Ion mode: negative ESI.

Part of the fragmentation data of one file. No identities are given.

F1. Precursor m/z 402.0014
59.010  10000; 61.987  10000; 77.002  3333; 148.990  3333; 193.047  3333; 214.034  3333; 222.132  6665; 314.090  3333; 317.971  3333; 358.048  3333

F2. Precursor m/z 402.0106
59.011  472; 78.956  10000; 96.967  472; 110.032  2742; 158.921  7373; 174.980  354; 272.952  1719; 290.973  354; 304.039  840; 384.007  2428; 402.012  1666

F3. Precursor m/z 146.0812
41.000  2000; 41.996  7998; 44.995  2000; 59.008  2000; 61.985  10000; 74.021  2000

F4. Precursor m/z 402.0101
59.011  790; 78.956  10000; 96.966  490; 110.032  1853; 158.923  6484; 174.976  436; 272.954  1035; 304.027  845; 314.030  518; 383.998  1553; 402.012  1771

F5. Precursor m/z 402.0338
59.012  10000; 60.013  10000; 154.050  5000; 166.050  5000; 192.047  5000; 198.952  10000; 198.962  5000; 282.971  5000

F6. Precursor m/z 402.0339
59.012  10000; 60.013  10000; 154.050  5000; 166.050  5000; 192.047  5000; 198.952  10000; 198.962  5000; 282.971  5000

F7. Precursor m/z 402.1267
138.028  312; 181.035  10000

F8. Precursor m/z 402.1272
92.021  447; 135.028  10000

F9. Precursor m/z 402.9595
59.011  10000; 61.985  640; 73.025  384; 85.025  512; 255.232  384; 256.961  512; 265.144  384; 283.265  640; 307.267  512; 316.926  512; 340.212  512; 341.188  384

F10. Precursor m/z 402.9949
59.012  10000; 96.962  2517; 160.036  2517; 204.034  7480; 288.988  7480; 289.009  4966; 315.039  2517

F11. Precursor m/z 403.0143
59.011  3984; 78.955  5493; 96.968  652; 111.017  5376; 158.923  10000; 174.972  652; 176.936  652; 192.987  652; 211.008  435; 265.142  435; 272.954  1896; 290.965  435; 305.011  652; 315.030  652; 323.029  858; 384.991  2186

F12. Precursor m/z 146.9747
59.008  5068; 61.986  10000

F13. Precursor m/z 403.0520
59.011  6011; 78.957  10000; 96.967  3989; 118.944  2023; 125.032  3989; 162.058  3989; 185.984  2023; 194.999  3989; 254.965  2023; 265.143  2023; 265.164  2023; 278.047  3989; 282.017  6011; 300.028  3989; 315.037  6011; 315.045  6011; 321.055  3989; 343.023  6011

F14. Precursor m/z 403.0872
59.011  10000; 78.956  5366; 85.031  1263; 96.953  1263; 96.964  8105; 124.018  1895; 129.017  1263; 158.925  3157; 191.109  1263; 221.994  3789; 235.096  1263; 245.087  2527; 265.151  4421; 282.956  1895; 315.041  3157; 341.083  2527; 385.080  3157; 403.082  1895

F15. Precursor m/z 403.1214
41.996  644; 59.011  517; 69.008  517; 96.016  3523; 139.024  9282; 182.030  10000

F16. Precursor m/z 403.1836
88.038  3767; 112.038  359; 115.084  827; 159.073  386; 201.086  10000

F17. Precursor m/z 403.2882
59.010  10000; 61.986  3101; 125.028  1044; 125.039  2058; 250.050  1044; 255.223  1044; 281.245  1044; 283.263  9419; 307.255  1044; 311.284  1044

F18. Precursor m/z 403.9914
59.011  1218; 60.012  617; 160.038  2452; 186.034  1218; 204.030  1218; 230.018  617; 245.976  617; 263.994  1218; 289.988  10000

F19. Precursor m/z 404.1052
61.985  10000

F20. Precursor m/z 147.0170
41.996  954; 45.990  326; 61.986  10000

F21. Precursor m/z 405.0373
59.010  10000; 174.016  452; 218.001  452; 261.064  905; 273.068  2815; 275.040  905; 277.033  905; 289.061  452; 299.043  653; 300.053  905; 316.048  452; 317.059  2964; 361.038  905

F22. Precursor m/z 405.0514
59.010  10000; 161.958  1682; 278.038  1682; 317.036  1682

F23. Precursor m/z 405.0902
59.010  10000; 192.054  2571

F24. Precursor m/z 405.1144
59.012  2903; 61.986  397; 125.032  10000; 147.042  654; 165.053  1630

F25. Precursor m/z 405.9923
59.011  5068; 87.968  10000; 140.974  10000

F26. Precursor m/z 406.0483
41.996  388; 59.011  955; 61.987  1423; 96.042  583; 100.004  388; 105.992  955; 113.031  1100; 129.016  583; 135.027  388; 137.036  388; 137.066  388; 149.034  583; 153.067  777; 155.031  3528; 162.060  583; 180.074  3625; 224.064  10000; 256.047  1213

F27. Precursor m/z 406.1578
61.986  3394; 88.037  3013; 129.063  3213; 159.077  767; 200.103  312; 210.125  403; 254.115  319; 257.159  704; 343.164  10000

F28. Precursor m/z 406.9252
59.011  5894; 60.989  324; 61.988  964; 68.994  640; 74.984  324; 91.016  964; 96.962  640; 110.973  7729; 162.936  324; 166.993  2576; 223.028  10000; 224.028  964; 225.025  1288; 239.056  640; 309.149  324; 311.170  1604; 311.294  640; 325.181  324

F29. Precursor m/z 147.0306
41.010  571; 41.997  571; 50.002  571; 57.973  571; 59.011  1143; 61.986  10000; 65.014  571; 87.043  1143; 92.025  571

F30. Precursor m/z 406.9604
59.011  10000; 78.957  3381; 96.964  857; 260.914  857; 280.989  857; 301.052  1714; 311.168  7144; 319.070  3381; 347.040  2571; 363.059  1714
